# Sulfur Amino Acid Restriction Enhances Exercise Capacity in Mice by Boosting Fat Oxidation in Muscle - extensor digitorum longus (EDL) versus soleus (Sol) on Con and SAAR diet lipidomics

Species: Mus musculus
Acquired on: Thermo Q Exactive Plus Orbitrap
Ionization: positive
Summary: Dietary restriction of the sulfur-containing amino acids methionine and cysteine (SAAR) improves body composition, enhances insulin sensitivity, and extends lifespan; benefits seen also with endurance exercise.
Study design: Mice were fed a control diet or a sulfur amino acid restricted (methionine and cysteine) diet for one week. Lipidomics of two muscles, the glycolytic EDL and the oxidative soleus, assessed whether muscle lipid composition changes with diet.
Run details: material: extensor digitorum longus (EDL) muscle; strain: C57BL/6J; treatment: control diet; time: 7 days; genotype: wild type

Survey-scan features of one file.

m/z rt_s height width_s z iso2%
264.268 929 3.5e6 12 1 -
565.437 929 3.0e6 10 1 8
588.532 931 6.2e6 11 1 8
962.765 931 4.2e6 14 1 21
653.655 931 3.3e6 8 1 11
778.573 932 3.7e7 11 1 12
796.584 934 1.0e7 11 1 13
681.650 934 8.0e6 39 1 -
748.621 934 3.8e6 11 1 -
788.723 934 3.6e6 15 1 16
800.723 934 3.4e6 14 1 -
634.540 935 6.4e6 7 1 8
802.631 936 4.6e6 11 1 13
808.665 936 3.0e6 8 1 -
584.524 938 5.7e6 15 1 9
685.434 939 8.8e6 19 - -
820.584 939 3.9e6 12 1 -
736.542 940 1.8e8 19 1 13
780.568 940 1.7e8 18 1 14
762.557 940 5.0e7 21 1 -
708.511 940 2.1e7 19 1 -
752.538 940 1.4e7 18 1 16
663.995 940 3.0e6 7 - -
778.589 942 1.4e7 12 1 -
251.046 942 1.3e7 11 1 -
722.526 942 8.2e6 19 1 12
848.667 942 5.5e6 18 1 19
663.454 943 1.6e9 14 1 11
750.558 943 3.8e8 19 1 14
764.573 943 2.7e8 19 1 14
680.479 943 2.5e8 15 1 11
327.077 943 1.3e8 12 1 2
439.203 943 1.1e8 11 1 4
495.265 943 1.1e8 11 1 5
383.140 943 9.6e7 12 1 2
551.328 943 3.9e7 11 1 7
607.391 943 2.9e7 11 1 10
723.511 943 2.1e7 15 1 11
723.600 943 1.0e7 11 1 14
686.437 943 4.3e6 19 - -
662.911 943 3.2e6 14 1 16
774.636 943 3.1e6 10 1 15
787.667 945 9.8e7 10 1 11
759.521 945 1.5e7 22 1 14
721.506 945 1.4e7 17 1 -
745.506 945 1.1e7 21 1 14
773.537 945 6.1e6 22 1 -
704.558 945 4.3e6 10 1 -
846.599 946 3.5e6 10 1 -
710.518 947 3.1e6 19 - -
813.683 949 1.9e8 11 1 15
835.665 949 3.9e6 15 1 15
800.660 950 1.8e7 10 1 12
782.649 950 3.7e6 10 1 -
730.574 953 4.1e7 11 1 10
697.365 953 1.4e7 15 1 5
826.675 953 4.2e6 13 1 15
658.541 954 4.4e7 11 1 10
565.566 956 5.4e6 14 1 7
844.644 956 4.9e6 10 1 18
313.273 956 3.4e6 11 1 -
610.540 957 3.7e7 10 1 9
634.540 957 5.6e6 10 1 10
816.647 958 1.2e7 13 1 14
758.221 958 8.1e6 8 1 44
780.588 958 6.4e6 10 1 -
789.684 960 6.9e6 10 1 12
684.556 961 1.5e7 10 1 12
784.665 961 8.5e6 8 1 13
660.557 964 1.7e7 10 1 11
804.589 964 1.2e7 11 1 -
816.702 964 5.7e6 11 1 5
636.556 965 2.6e7 11 1 10
810.681 965 1.9e7 11 1 15
832.663 965 3.7e6 13 1 14
801.684 967 4.1e7 10 1 12
814.675 971 8.7e6 10 1 14
686.572 972 3.3e6 13 1 9
586.541 975 1.3e8 10 1 9
313.273 975 3.2e7 13 1 2
551.503 975 2.4e7 11 1 7
591.495 975 9.9e6 10 1 7
569.514 975 6.6e6 10 1 8
756.733 975 4.8e6 13 1 14
614.571 975 3.8e6 8 1 8
594.581 975 3.7e6 10 1 9
686.655 977 6.7e6 13 1 12
668.618 977 6.6e6 13 - -
669.628 977 5.9e6 13 1 12
967.880 977 5.3e6 13 1 23
655.483 977 4.1e6 10 1 10
798.681 982 4.1e6 10 1 16
612.556 984 1.2e8 10 1 9
577.519 984 1.0e7 11 1 7
339.289 984 8.2e6 10 1 -
617.511 984 8.1e6 8 1 10
694.634 984 5.6e6 10 1 11
595.529 984 4.3e6 10 1 9
640.587 984 3.1e6 8 1 -
832.240 985 6.6e6 10 1 62
837.680 986 5.5e6 10 1 13
815.700 988 1.1e8 11 1 15
828.692 991 4.4e7 11 1 16
810.681 991 8.5e6 11 1 14
642.545 991 3.5e6 11 1 -
850.673 993 7.3e6 13 1 15
646.613 993 5.6e6 10 1 5
725.397 995 4.1e7 11 1 5
638.572 995 3.1e7 13 1 9
686.572 995 2.5e7 8 1 11
593.598 996 5.7e6 10 1 9
662.572 999 4.0e7 10 1 10
652.551 999 6.6e6 11 1 11
834.679 1002 8.6e6 11 1 -
818.718 1002 3.9e6 10 1 -
508.545 1002 3.8e6 8 1 7
812.697 1003 4.1e7 11 1 16
844.678 1003 1.3e7 11 1 15
794.686 1003 3.7e6 11 1 15
967.880 1005 1.1e7 13 1 22
870.694 1005 5.1e6 22 - -
688.588 1006 5.9e6 10 1 9
906.259 1007 7.5e6 8 1 73
829.715 1007 4.6e6 11 - -
685.209 1009 4.9e6 10 1 61
678.567 1010 6.5e6 13 1 11
479.280 1012 5.5e6 14 1 5
664.588 1013 6.8e6 10 1 -
622.613 1016 1.4e7 10 1 10
604.603 1016 5.2e6 10 1 9
313.273 1016 4.4e6 15 1 -
614.572 1017 2.2e7 10 1 10
648.629 1020 3.0e7 10 1 11
630.618 1020 9.1e6 10 1 10
579.535 1020 5.3e6 11 1 6
548.504 1021 2.9e6 8 1 -
704.582 1023 5.4e6 10 1 12
640.588 1024 1.2e7 11 1 9
980.278 1027 4.2e6 8 1 74
654.567 1028 1.6e7 8 1 9
876.728 1028 3.6e6 15 1 -
753.428 1034 4.0e7 13 1 5
636.629 1035 1.0e7 10 1 10
618.618 1035 3.4e6 8 1 9
680.582 1039 3.2e7 10 1 11
872.710 1039 2.9e7 13 1 16
806.569 1039 1.2e7 6 1 13
902.744 1039 7.0e6 15 1 -
758.569 1039 4.0e6 6 - -
536.576 1039 3.0e6 8 1 -
846.660 1044 5.8e6 11 1 21
706.597 1046 1.7e7 10 1 12
928.760 1048 1.0e7 14 1 -
878.744 1051 1.1e7 13 1 -
650.645 1052 1.9e7 10 1 11
632.634 1052 5.8e6 10 1 8
679.431 1055 7.6e7 10 1 10
778.535 1055 8.8e6 10 1 15
766.535 1055 7.5e6 10 1 10
752.520 1055 5.7e6 10 1 13
642.603 1055 5.6e6 11 1 10
724.488 1055 4.3e6 10 1 11
607.566 1056 3.3e6 10 1 9
656.582 1058 8.7e6 8 1 7
904.760 1059 2.6e7 14 1 -
800.723 1062 9.8e6 131 1 -
682.598 1063 3.0e7 10 1 11
752.676 1063 3.3e6 10 1 13
930.775 1066 3.1e7 13 1 -
744.592 1069 2.0e7 10 1 16
727.565 1069 4.6e6 10 1 13
781.459 1070 3.3e7 13 1 8
708.613 1070 2.2e7 10 1 12
814.670 1074 3.1e7 10 1 18
880.760 1074 7.5e6 14 1 -
734.629 1077 7.8e6 10 1 12
906.775 1079 2.5e7 13 1 20
544.509 1083 4.6e6 11 1 7
932.791 1084 3.1e7 13 1 23
890.781 1086 3.1e6 21 1 -
684.613 1087 4.6e6 14 - -
916.796 1090 3.5e6 15 1 -
710.628 1093 1.2e7 11 1 11
647.459 1095 4.5e8 11 1 11
699.547 1095 6.7e6 10 1 11
786.651 1095 4.0e6 10 1 15
736.644 1097 1.0e7 11 1 12
627.463 1101 4.8e6 18 1 11
935.810 1101 3.1e6 17 1 8
809.490 1102 1.8e7 13 1 7
762.660 1105 6.1e6 13 1 13
828.649 1111 1.2e7 7 1 17
788.677 1111 8.6e6 8 1 13
738.660 1116 7.0e6 11 1 13
641.478 1116 6.1e6 21 - -
812.656 1118 4.6e8 10 1 19
795.629 1118 6.5e7 10 1 18
882.732 1118 3.2e7 10 1 22
868.717 1118 2.4e7 10 1 21
894.732 1118 2.1e7 10 1 -
840.685 1118 1.4e7 11 1 20
817.608 1118 1.3e7 11 1 20
877.681 1118 3.9e6 10 1 21
764.676 1123 2.3e7 10 1 15
727.579 1125 5.7e6 8 1 13
814.683 1126 3.3e6 10 - -
790.692 1129 3.8e7 10 1 16
837.521 1129 1.2e7 11 1 8
872.769 1129 3.2e6 14 1 -
840.706 1130 4.3e6 24 1 -
655.494 1134 8.3e6 17 1 10
338.341 1134 7.9e6 212 1 -
778.692 1134 3.9e6 13 1 13
358.201 1134 3.5e6 43 - -
920.754 1134 3.3e6 13 1 -
816.707 1136 6.9e7 10 1 17
898.785 1136 4.4e6 10 1 -
740.676 1137 5.4e6 10 1 13
804.707 1139 7.4e6 10 1 15
766.692 1141 3.3e7 10 1 14
946.770 1141 3.0e6 13 1 -
842.722 1143 5.4e7 11 1 -
830.722 1144 1.2e7 10 1 17
866.723 1146 6.1e6 21 1 -
848.769 1146 3.4e6 15 1 -
792.707 1147 1.0e8 10 1 16
669.509 1147 3.9e6 18 1 11
868.738 1148 6.3e7 11 1 -
862.785 1148 4.6e6 11 1 17
874.784 1150 1.1e7 13 1 -
892.738 1151 1.0e7 21 1 -
856.738 1151 6.6e6 13 1 18
818.723 1153 2.1e8 11 1 18
888.801 1153 1.0e7 10 1 18
865.552 1154 4.0e6 10 1 11
894.753 1155 7.3e7 11 1 -
900.800 1157 1.3e7 15 1 -
918.753 1157 1.3e7 11 1 -
844.738 1158 3.2e8 10 1 19
880.716 1158 2.5e7 8 1 21
914.816 1158 1.6e7 11 1 20
806.723 1158 1.0e7 10 1 15
928.830 1158 8.1e6 11 - -
950.794 1158 3.0e6 10 1 19
768.707 1161 1.5e7 10 1 15
926.816 1162 1.6e7 14 1 -
870.754 1164 3.7e8 11 1 20
832.738 1164 1.7e7 11 1 16
952.831 1164 1.5e7 14 1 -
944.769 1164 9.2e6 10 1 -
850.785 1164 5.3e6 8 1 17
794.722 1165 9.9e7 10 1 15
940.831 1165 1.6e7 11 1 -
864.802 1165 9.1e6 10 1 19
878.814 1165 4.1e6 13 1 30
686.607 1166 3.5e6 10 1 11
890.816 1169 2.8e7 11 1 20
858.753 1169 1.9e7 10 1 19
968.769 1169 3.8e6 10 1 -
896.769 1171 3.4e8 10 1 22
820.738 1171 3.1e8 11 1 17
876.800 1171 1.5e7 10 1 -
904.830 1171 1.4e7 11 1 18
966.847 1171 1.3e7 10 1 24
978.847 1171 6.9e6 8 1 -
980.862 1171 5.8e6 8 1 26
902.815 1175 2.7e7 13 1 -
884.768 1175 1.0e7 11 1 -
846.754 1176 6.3e8 11 1 19
916.831 1176 4.3e7 10 1 21
920.769 1176 3.7e7 11 1 -
930.846 1176 2.4e7 10 1 20
808.738 1176 5.3e6 11 1 16
928.831 1180 2.9e7 14 1 -
946.784 1180 1.6e7 10 1 -
872.770 1182 8.0e8 10 1 20
942.847 1182 4.9e7 10 1 23
956.862 1182 2.7e7 10 1 23
834.754 1182 1.4e7 11 1 17
954.847 1185 2.6e7 14 1 -
796.738 1186 3.1e7 10 1 15
866.818 1186 4.0e6 8 1 17
898.785 1187 5.8e8 10 1 21
968.863 1187 2.6e7 10 1 23
982.878 1187 1.2e7 10 1 26
980.863 1187 9.3e6 11 1 -
860.769 1189 2.4e7 11 1 20
927.819 1189 3.9e6 11 - -
822.754 1190 2.5e8 10 1 17
892.833 1190 2.6e7 10 1 18
906.845 1190 1.3e7 10 1 22
878.817 1190 1.0e7 8 1 -
549.487 1192 4.4e6 10 1 5
886.785 1193 2.4e7 10 1 20
714.638 1193 7.0e6 8 1 14
922.784 1194 5.9e7 8 1 -
918.847 1194 5.4e7 10 1 20
904.831 1194 2.7e7 11 1 -
848.770 1196 6.6e8 10 1 18
932.862 1196 3.0e7 10 1 19
948.800 1197 1.3e7 15 1 -
575.503 1197 7.8e6 13 1 6
874.786 1200 8.6e8 11 1 20
944.863 1200 5.7e7 11 1 23
930.847 1200 3.1e7 14 1 -
958.877 1201 3.0e7 13 1 22
925.803 1201 1.6e7 21 - -
836.770 1201 8.0e6 13 1 17
956.863 1204 2.6e7 14 1 -
601.518 1205 6.1e6 13 1 8
900.801 1207 7.3e8 11 1 22
970.878 1207 3.7e7 11 1 23
984.895 1207 1.6e7 11 1 23
982.878 1207 1.3e7 13 1 -
929.834 1207 6.3e6 13 - -
862.785 1210 2.8e7 10 1 19
824.770 1211 1.7e8 8 1 17
894.848 1211 1.6e7 8 1 21
908.860 1211 8.6e6 10 1 18
926.815 1212 5.9e7 10 1 23
888.801 1212 4.1e7 10 1 19
880.832 1212 7.1e6 7 1 18
551.503 1214 6.5e6 11 1 6
850.786 1215 6.4e8 10 1 19
920.863 1215 5.3e7 10 1 21
934.878 1215 2.7e7 10 1 24
906.847 1215 2.3e7 10 1 -
932.863 1218 3.5e7 14 1 -
577.518 1218 1.2e7 11 1 7
914.815 1218 1.1e7 11 1 -
876.801 1219 7.7e8 11 1 20
960.893 1219 2.8e7 13 1 24
950.816 1219 1.2e7 22 1 -
946.878 1221 5.3e7 13 1 23
958.878 1224 3.6e7 14 1 -
603.534 1224 8.9e6 13 1 10
902.817 1226 6.3e8 13 1 21
972.894 1226 3.6e7 11 1 23
986.909 1226 1.5e7 11 1 23
984.895 1229 1.4e7 14 1 -
952.831 1229 7.4e6 20 1 -
864.801 1231 1.7e7 11 1 19
928.831 1232 1.1e8 11 1 27
369.351 1233 4.9e6 13 1 -
890.817 1235 3.1e7 11 1 19
666.618 1235 5.9e6 10 1 9
908.805 1235 4.4e6 11 1 -
916.832 1239 2.3e7 13 1 22
954.847 1239 8.4e6 14 1 -
852.801 1240 7.1e7 10 1 19
922.879 1240 3.8e6 11 1 22
860.807 1242 3.1e6 10 1 17
934.879 1243 7.1e6 13 1 25
878.817 1244 1.9e8 11 1 20
948.894 1244 8.6e6 10 1 22
960.894 1246 1.2e7 11 1 -
904.833 1249 2.0e8 11 1 23
986.910 1249 8.6e6 11 1 -
974.910 1249 7.5e6 8 1 20
933.862 1253 4.4e6 15 1 -
